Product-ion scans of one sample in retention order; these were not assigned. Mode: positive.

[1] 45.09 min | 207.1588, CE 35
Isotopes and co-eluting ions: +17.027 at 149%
              Ion m/z    relative abundance
              89.0210                   227
             132.9793                   431
             144.9819                   361
             151.0612                   999
             178.8415                    23
             189.1331                   104

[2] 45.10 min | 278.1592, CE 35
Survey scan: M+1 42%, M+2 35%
              Ion m/z    relative abundance
              99.1043                    84
             132.9487                    78
             143.1559                   115
             166.0332                    76
             193.1598                    69
             204.1635                   102
             215.1367                   202
             218.2578                   141
             219.1133                    60
             222.2066                    58
             232.2430                   360
             232.9670                    91
             235.2577                   273
             236.0384                   419
             237.0909                   426
             238.9267                    92
             243.0626                   643
             254.8219                   120
             258.9747                    74
             259.9478                   999
             261.0331                   217
             263.1076                   130

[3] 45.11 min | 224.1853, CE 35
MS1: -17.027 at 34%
              Ion m/z    relative abundance
             165.0580                    27
             178.0726                    21
             182.9188                   728
             200.8820                    47
             206.0540                    43
             207.1089                   999
             207.9903                   105

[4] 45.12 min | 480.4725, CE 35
              Ion m/z    relative abundance
             226.9561                   120
             341.1344                   378
             355.2289                    71
             363.1378                    95
             365.2489                    71
             373.1251                   128
             389.8895                    95
             391.7154                   209
             406.9561                   290
             427.3998                   804
             430.5070                   161
             434.7909                   218
             439.8886                    87
             462.2928                   999
             463.1115                   556

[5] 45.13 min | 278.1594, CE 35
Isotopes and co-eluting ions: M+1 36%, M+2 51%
              Ion m/z    relative abundance
             114.9679                    97
             125.0446                    50
             168.9776                    54
             172.1954                    57
             174.9884                   177
             188.1458                    60
             201.0594                   258
             204.1944                   134
             206.0531                    83
             215.1508                   153
             216.1544                    64
             219.1667                    47
             233.1584                    83
             235.0040                   149
             236.2333                   719
             237.0235                   849
             243.0837                   551
             246.9661                    66
             258.1939                    96
             260.2695                   999
             263.1126                    51
             268.7343                    96

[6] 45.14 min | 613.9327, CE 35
              Ion m/z    relative abundance
             488.8890                   674
             568.1730                   602
             570.9861                   530
             572.8766                   383
             578.0939                   675
             578.9338                   999
             585.4414                   638

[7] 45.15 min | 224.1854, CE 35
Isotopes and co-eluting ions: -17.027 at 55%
              Ion m/z    relative abundance
             178.0013                    35
             182.8875                   678
             200.9356                    64
             206.9659                   999
             208.0736                   118

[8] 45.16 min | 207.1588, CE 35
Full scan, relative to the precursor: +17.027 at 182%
              Ion m/z    relative abundance
              88.9696                   249
             107.0814                    27
             132.9907                   526
             144.9827                   288
             146.9473                    21
             150.9996                   999
             161.0214                    29
             165.2137                    22
             189.1616                   109

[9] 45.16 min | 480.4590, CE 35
              Ion m/z    relative abundance
             150.1374                    75
             240.7491                   121
             371.2276                   138
             389.1759                   173
             391.4012                   226
             398.4189                   808
             406.2687                   199
             406.9817                   208
             422.2319                   121
             435.2527                   336
             437.8664                   415
             438.9297                   495
             443.7592                   103
             445.1313                   239
             462.5117                   999
             463.1465                   152
             465.6516                   155

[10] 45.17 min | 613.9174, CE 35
              Ion m/z    relative abundance
             344.0166                   264
             355.9003                   299
             382.1851                   283
             451.2216                   803
             490.2075                   686
             499.0485                   999
             534.0258                   457
             553.8870                   493
             593.0411                   881
             595.5538                   473

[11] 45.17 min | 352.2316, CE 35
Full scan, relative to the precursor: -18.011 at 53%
              Ion m/z    relative abundance
             111.0394                    36
             113.0964                    33
             121.0321                   140
             130.8969                    97
             154.8085                    40
             179.0589                    74
             206.1878                    55
             219.7579                   112
             233.2452                    58
             259.9894                    75
             282.1167                   183
             288.6812                   632
             291.9369                   119
             293.2239                   223
             306.7968                    58
             310.9838                   248
             317.1219                   118
             323.7303                    86
             334.1928                   999
             335.3312                   167
             336.1875                    46
             337.0028                    68

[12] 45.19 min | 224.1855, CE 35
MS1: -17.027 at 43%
              Ion m/z    relative abundance
             165.0298                    23
             178.0371                    26
             182.8506                   711
             207.0540                   999
             207.9879                   101
             210.1905                    21

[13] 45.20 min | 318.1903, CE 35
              Ion m/z    relative abundance
             122.9615                    38
             137.1627                   163
             169.9466                    53
             172.1707                    45
             182.8356                    52
             187.0017                    43
             188.7844                    65
             199.2501                   176
             230.2150                    52
             236.0778                    80
             237.2421                   119
             255.1395                   500
             269.2262                    43
             271.9894                   184
             273.1213                   261
             274.8919                    92
             276.8847                   226
             283.1786                   704
             286.9011                   234
             294.8167                   122
             300.1964                   999
             300.9842                   906

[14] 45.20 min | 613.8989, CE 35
              Ion m/z    relative abundance
             282.0601                   254
             358.1779                   344
             400.0952                   233
             421.4716                   476
             439.0447                   295
             461.8818                   298
             467.4380                   432
             483.1807                   410
             523.6050                   365
             528.4067                   189
             540.2167                   386
             569.0496                   320
             575.9872                   999
             585.0989                   676
             597.5948                   300

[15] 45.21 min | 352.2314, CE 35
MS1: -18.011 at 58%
              Ion m/z    relative abundance
             110.8997                    65
             113.0172                   169
             119.0833                    55
             138.0726                    66
             140.8980                   110
             143.0067                    52
             181.2277                    60
             251.2573                    73
             255.8837                    57
             269.2589                    55
             276.1240                    70
             278.0278                    81
             288.0505                   406
             288.9299                   287
             290.0209                    78
             292.3414                    99
             293.3192                    75
             308.7415                    54
             334.1687                   999
             335.1328                   140
             337.0602                    93
             345.2389                    78

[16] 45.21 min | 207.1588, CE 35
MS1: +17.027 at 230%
              Ion m/z    relative abundance
              62.9860                    21
              88.9471                   270
             133.0869                   476
             145.0548                   337
             150.9974                   999
             165.0140                    25
             165.9357                    46
             189.0404                   142

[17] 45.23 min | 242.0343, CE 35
              Ion m/z    relative abundance
              81.0181                    31
              94.9123                    45
             125.1021                    27
             136.0578                    26
             141.0229                    28
             149.1600                    23
             157.9672                    26
             163.1248                    41
             165.1912                    38
             167.9403                    24
             171.0126                    71
             180.9902                    22
             194.0292                    21
             196.0679                    39
             196.9602                    45
             200.8923                   999
             205.1443                   109
             213.8418                    75
             223.1796                   163
             224.1110                   385

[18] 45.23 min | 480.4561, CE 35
              Ion m/z    relative abundance
             153.9784                   149
             213.2535                   159
             334.2388                   392
             349.2068                   232
             357.2034                   212
             434.0977                   201
             435.2274                   121
             436.9292                   580
             438.0613                   191
             439.4921                   358
             445.3623                   380
             448.2126                    98
             452.3943                   100
             457.7048                   179
             461.3130                   398
             461.9604                   999
             462.8952                   243

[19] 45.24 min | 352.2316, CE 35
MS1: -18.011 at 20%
              Ion m/z    relative abundance
             121.0523                    72
             123.1148                    87
             131.0258                   426
             133.0639                    67
             136.9914                    42
             139.0106                   130
             140.9312                    84
             144.9793                    53
             167.0725                    44
             177.0268                    49
             179.1201                   102
             209.0953                    37
             254.1148                    62
             271.2378                    61
             288.0979                   205
             288.9067                   134
             304.1081                    45
             320.0741                    63
             320.7855                    95
             324.9754                    89
             334.1194                   999
             335.1253                   135

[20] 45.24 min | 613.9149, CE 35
              Ion m/z    relative abundance
             253.1298                    97
             263.1788                   294
             351.1437                   139
             355.0947                    91
             357.2231                   159
             358.1345                   241
             499.8285                    98
             556.5103                   111
             567.5553                   111
             595.4110                   999
             596.7049                    71

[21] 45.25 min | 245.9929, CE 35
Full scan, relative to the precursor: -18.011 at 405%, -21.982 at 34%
              Ion m/z    relative abundance
             202.2324                    37
             204.8963                   999
             213.1654                    23
             222.9408                   184
             227.2210                    26
             228.1175                    29
             229.0217                   108

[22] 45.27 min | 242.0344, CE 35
              Ion m/z    relative abundance
              80.9229                    25
              96.9452                    26
             109.0162                    47
             135.0940                    51
             148.9901                    46
             169.0575                    24
             185.0378                    31
             199.1114                    33
             200.9157                   999
             205.0853                    37
             206.2065                    55
             214.1017                    86
             223.1201                   233
             224.1679                   354
             224.9890                    74
             233.0660                    20

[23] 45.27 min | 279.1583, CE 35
              Ion m/z    relative abundance
             105.1255                    21
             148.9193                   290
             167.0277                    57
             179.1295                    21
             200.9172                    56
             204.8738                   999
             220.0978                    21
             221.1431                    38
             233.1574                    33
             243.1884                    75
             261.2256                   139
             264.0674                    20

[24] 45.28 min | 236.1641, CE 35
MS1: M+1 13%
              Ion m/z    relative abundance
             150.9827                    89
             166.0972                   999
             221.0434                    33

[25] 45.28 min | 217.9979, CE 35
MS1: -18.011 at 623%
              Ion m/z    relative abundance
             154.0386                    25
             162.2007                    29
             171.9946                   520
             173.9852                    47
             175.0858                    45
             176.9955                   609
             184.8802                    21
             185.8155                    29
             189.9879                    80
             195.0052                    29
             199.1504                   194
             199.9945                   999
             200.8960                   173
             202.0697                    42

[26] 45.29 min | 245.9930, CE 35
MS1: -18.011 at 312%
              Ion m/z    relative abundance
             106.0279                    28
             141.1059                    21
             183.0951                    55
             185.0425                    33
             187.9606                    21
             189.0587                    26
             204.9653                   999
             209.2462                    25
             210.9767                    34
             213.0392                    37
             218.1431                    34
             222.9161                   103
             228.2556                   223
             228.9845                    88

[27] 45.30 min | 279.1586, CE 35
              Ion m/z    relative abundance
             148.9882                   357
             166.9269                    49
             204.8412                   999
             221.2201                    31
             243.1245                    28
             261.2746                    69

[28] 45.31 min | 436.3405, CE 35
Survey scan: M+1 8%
              Ion m/z    relative abundance
             390.3441                   231
             390.9891                   999
             418.1729                    61

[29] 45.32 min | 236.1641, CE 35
              Ion m/z    relative abundance
             150.9451                    73
             166.0072                   999
             221.1069                    21

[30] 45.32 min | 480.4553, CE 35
              Ion m/z    relative abundance
             176.9974                   183
             182.8584                   130
             190.9711                   223
             227.1723                   130
             256.0391                   203
             304.0735                   141
             339.1860                   214
             343.3902                   162
             346.7427                   109
             358.6872                   131
             388.2417                   641
             400.0104                   141
             405.8578                   202
             421.2785                   402
             423.9971                   151
             435.0014                   502
             435.9876                   162
             443.8455                   362
             444.9669                   298
             446.1126                   170
             461.8857                   370
             462.9911                   999

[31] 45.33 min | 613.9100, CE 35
              Ion m/z    relative abundance
             213.9879                    97
             336.2505                   144
             441.1201                   170
             479.7021                   347
             502.2623                   265
             550.3613                   198
             556.3387                   116
             578.0258                   504
             586.9791                   134
             591.6832                   237
             595.7742                   999

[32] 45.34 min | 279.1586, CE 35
              Ion m/z    relative abundance
             121.1311                    34
             131.0125                    23
             147.1170                    21
             148.9204                   288
             167.0282                    46
             201.0736                    41
             204.8313                   999
             221.1684                    60
             222.9203                    32
             233.1153                    38
             237.2444                    34
             243.2418                    46
             261.2429                   132

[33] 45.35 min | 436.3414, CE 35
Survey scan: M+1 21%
              Ion m/z    relative abundance
             391.0764                   999
             418.2031                    46

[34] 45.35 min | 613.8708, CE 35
              Ion m/z    relative abundance
             270.2634                   743
             305.3101                   465
             355.0544                   263
             377.2849                   400
             413.2461                   225
             445.2607                   798
             497.2968                   245
             507.4608                   225
             566.9585                   479
             569.6558                   529
             570.8210                   262
             577.1606                   324
             578.1718                   325
             591.7824                   380
             596.0854                   999

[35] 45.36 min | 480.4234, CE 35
              Ion m/z    relative abundance
             179.1050                   346
             207.7782                   606
             287.0468                   356
             296.0118                   250
             300.9374                   530
             318.3277                   283
             322.0124                   176
             323.0710                   452
             356.7637                   237
             367.0986                   358
             379.2194                   374
             387.3308                   236
             393.0974                   495
             423.4478                   218
             429.1617                   692
             430.2080                   190
             432.4232                   759
             439.1065                   357
             444.1349                   999
             444.7986                   802
             462.2672                   589
             463.2325                   976

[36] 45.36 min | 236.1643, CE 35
              Ion m/z    relative abundance
             151.0027                    86
             166.0696                   999
             221.0257                    31

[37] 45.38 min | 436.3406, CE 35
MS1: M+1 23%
              Ion m/z    relative abundance
             149.0790                    61
             278.9999                    32
             372.7215                    21
             391.1796                   999
             395.0160                    39
             418.1310                   144

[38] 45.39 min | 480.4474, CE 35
              Ion m/z    relative abundance
             173.1966                   280
             206.0244                   428
             252.9758                   279
             297.0524                   206
             359.2763                   300
             380.0919                   478
             381.1578                   354
             399.3704                   999
             417.0364                   378
             422.1994                   521
             424.4047                   374
             434.1239                   989
             438.6927                   958
             457.0583                   921
             459.2480                   999
             460.1440                   724
             462.0442                   487
             462.8760                   377
             463.8813                   377

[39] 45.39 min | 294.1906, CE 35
              Ion m/z    relative abundance
             101.0163                    56
             121.0501                    43
             122.9086                    57
             172.8690                    25
             180.9421                    55
             230.2609                    79
             230.8927                   116
             247.9525                    29
             249.0899                   999
             253.0554                    53
             258.2692                    23
             276.0030                   161
             277.0022                    63
             281.2047                    24

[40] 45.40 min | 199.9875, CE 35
              Ion m/z    relative abundance
              82.9102                    21
              96.1087                    20
             110.9600                    20
             158.8603                   999
             182.1276                    47
             183.1451                    22

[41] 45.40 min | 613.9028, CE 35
              Ion m/z    relative abundance
             221.0453                   165
             281.0441                   162
             424.1750                   150
             470.1279                   123
             484.2300                   174
             488.5375                   136
             537.2841                   228
             570.0078                   229
             574.8817                   999
             578.7074                   238
             595.2399                   855
             596.0734                   336
             598.7961                   136

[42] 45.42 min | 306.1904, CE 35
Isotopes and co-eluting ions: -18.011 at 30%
              Ion m/z    relative abundance
             114.9394                   148
             143.0449                    70
             169.0688                   318
             186.9387                   465
             212.9831                    99
             215.1948                   167
             224.7740                    99
             232.1596                    82
             235.2741                    94
             242.2693                   176
             242.9979                   884
             246.8902                    94
             258.9439                    69
             260.3049                   374
             261.0213                   219
             265.0702                   238
             270.0977                    77
             270.7681                    90
             279.1407                    76
             282.7782                    90
             288.1903                   984
             289.0468                   999

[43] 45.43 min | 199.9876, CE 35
              Ion m/z    relative abundance
              83.0630                    26
              83.9974                    23
              96.9751                    30
              98.0473                    37
             100.0226                    21
             111.1374                    28
             111.9815                    21
             158.8580                   999
             183.0132                    44

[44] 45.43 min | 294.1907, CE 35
              Ion m/z    relative abundance
             100.9053                    39
             123.0873                    51
             231.0618                   100
             234.1671                    24
             248.2713                    71
             249.1043                   999
             252.9162                    34
             276.0623                    86
             276.9072                    48

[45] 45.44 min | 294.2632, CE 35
              Ion m/z    relative abundance
             101.0864                    44
             122.9303                    60
             220.0293                    35
             230.1711                    27
             230.8645                   133
             248.9879                   999
             258.3012                    27
             259.1830                    29
             276.0016                    97
             277.0463                    44

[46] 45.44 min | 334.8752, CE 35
              Ion m/z    relative abundance
             112.9486                    92
             143.1763                    69
             144.9795                    86
             153.1369                    70
             168.8822                    70
             171.0138                   114
             193.1153                   113
             221.2436                    80
             223.2571                    67
             247.1653                    85
             252.8915                    76
             256.2572                    86
             271.1165                   895
             275.7975                   147
             278.1115                   118
             284.3519                    75
             287.7255                   137
             289.2206                   343
             293.3080                   102
             299.2664                   151
             317.1838                   999
             325.3134                    86

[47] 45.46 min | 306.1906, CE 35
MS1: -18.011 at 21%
              Ion m/z    relative abundance
             114.9904                    95
             125.0208                   139
             142.8456                   235
             145.1190                   146
             165.0628                   121
             168.9753                   254
             173.0116                    92
             185.0124                   142
             186.8627                   845
             206.1733                   147
             211.9853                    92
             228.7864                   154
             246.1046                   105
             253.0660                   158
             260.2397                   329
             261.1653                   172
             261.9829                   120
             265.0387                   452
             270.1044                   197
             270.8650                   241
             283.0582                    97
             289.2203                   999

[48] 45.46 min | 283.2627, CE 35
              Ion m/z    relative abundance
              80.9649                    63
              95.0383                   176
              96.8779                    91
             106.9614                    66
             109.0592                   155
             120.9829                   103
             123.0320                   148
             124.9974                    61
             135.1517                   127
             137.0457                    73
             149.1160                   115
             151.1425                    76
             155.1172                    62
             163.1415                    68
             177.0561                    98
             183.0678                    67
             209.1725                   113
             213.1886                    63
             241.3001                    80
             247.2690                   418
             265.2078                   999
             266.9949                    63

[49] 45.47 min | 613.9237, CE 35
              Ion m/z    relative abundance
             282.0698                   242
             311.1097                   357
             436.2467                   183
             536.1324                   143
             552.1224                   671
             556.3304                   999
             560.3831                   394
             567.3694                   434
             595.1866                   576
             595.8216                   429

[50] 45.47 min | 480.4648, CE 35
              Ion m/z    relative abundance
             149.0414                   176
             267.2330                    76
             310.6934                    63
             327.0838                   119
             349.1476                    58
             351.1058                    45
             376.4186                   138
             379.4389                   133
             399.9388                    93
             416.4303                   252
             421.2381                   149
             422.2918                   119
             434.0819                   107
             434.8392                   161
             436.9488                    41
             438.9599                   132
             443.8513                    41
             444.9065                   172
             450.1180                    45
             461.1694                    58
             462.2330                   999
             463.2704                   482

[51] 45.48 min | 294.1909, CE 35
              Ion m/z    relative abundance
             100.9795                    42
             121.0493                    31
             123.0861                    89
             181.0751                    24
             207.2316                    29
             211.1341                    22
             220.0161                    24
             234.0419                    26
             249.2166                   999
             252.3172                    27
             253.1125                    29
             276.1065                   215
             276.9908                    47

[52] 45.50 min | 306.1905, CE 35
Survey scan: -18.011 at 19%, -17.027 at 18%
              Ion m/z    relative abundance
             101.0511                    65
             114.9906                    63
             133.1759                    65
             164.9886                    58
             168.9872                   109
             170.9400                    84
             185.1510                   120
             186.9948                   334
             206.0745                    58
             215.0375                   181
             224.8910                    82
             229.0905                   139
             232.1476                    61
             234.1307                    53
             241.9368                    60
             242.9337                   333
             257.2203                    70
             260.9182                   453
             270.2112                    91
             271.0805                   112
             288.1876                   999
             289.0988                   677

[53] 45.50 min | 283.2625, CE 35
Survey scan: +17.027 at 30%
              Ion m/z    relative abundance
              95.0104                   143
             106.9862                    51
             109.0079                   121
             121.1125                    75
             123.0960                   106
             135.0516                   192
             137.1272                    74
             143.1078                    42
             148.9336                   185
             151.0039                    45
             154.9699                    46
             163.1407                   111
             165.0753                    40
             177.1086                    56
             195.1336                    39
             199.1864                    60
             209.1630                    81
             225.1269                    68
             237.1107                    47
             241.1378                   118
             247.2698                   324
             265.2275                   999

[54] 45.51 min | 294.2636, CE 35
              Ion m/z    relative abundance
             100.9997                    48
             120.9397                    24
             123.0618                    83
             157.1321                    20
             173.0155                    36
             180.8591                    41
             220.1792                    27
             231.1054                    66
             248.9453                   999
             253.1047                    28
             275.9358                   135
             276.9677                    53

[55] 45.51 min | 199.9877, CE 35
              Ion m/z    relative abundance
              82.8909                    28
              98.0976                    29
             111.1254                    30
             158.0267                    45
             158.8672                   999
             181.1075                    24
             182.0625                    54
             183.0973                    31

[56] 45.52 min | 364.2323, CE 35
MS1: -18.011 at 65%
              Ion m/z    relative abundance
             108.8819                   103
             110.9682                    99
             115.0205                   110
             122.9913                   605
             143.0208                   144
             169.2173                   435
             176.9121                   101
             178.9365                   110
             223.0363                   272
             233.1677                   131
             241.1486                   216
             251.1276                   306
             267.2186                    97
             278.1727                   170
             283.1951                   125
             300.9042                   999
             327.6987                   132
             329.0043                   195
             336.2255                   214
             345.9429                   457
             347.0110                   301
             355.2991                   124

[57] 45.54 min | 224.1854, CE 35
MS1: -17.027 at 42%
              Ion m/z    relative abundance
             165.0426                    21
             177.8794                    30
             182.8166                   733
             200.8592                    45
             207.0313                   999
             208.0194                    62

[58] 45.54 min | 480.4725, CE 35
              Ion m/z    relative abundance
             205.1935                   105
             239.1754                   198
             261.0870                   108
             272.9136                   151
             348.1628                   163
             354.1677                   209
             356.7081                   196
             392.7188                    94
             393.4374                   117
             418.4400                   241
             426.4179                   129
             435.0615                   117
             439.7954                   240
             444.0821                   520
             462.4489                   999
             463.4724                   759

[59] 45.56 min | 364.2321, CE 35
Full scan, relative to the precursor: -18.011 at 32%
              Ion m/z    relative abundance
             115.0396                   268
             123.0366                   396
             142.8713                    89
             162.9120                    49
             166.8064                    74
             169.1278                   322
             173.1279                    92
             195.1559                    57
             223.0923                   192
             233.2776                   163
             240.8835                   329
             243.1361                    60
             251.2165                   187
             290.2401                    55
             300.9694                   282
             318.1429                   187
             319.2438                   183
             321.9260                    76
             323.1400                    82
             328.8025                    71
             346.0901                   999
             346.9785                   176

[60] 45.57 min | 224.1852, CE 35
              Ion m/z    relative abundance
             177.9869                    35
             182.8802                   734
             200.9133                    38
             207.0084                   999
             208.1312                    95

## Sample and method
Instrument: LTQ-FT (Thermo Fisher Scientific)
Sample: blank or medium control
Dataset: LC-MS analysis of parsley
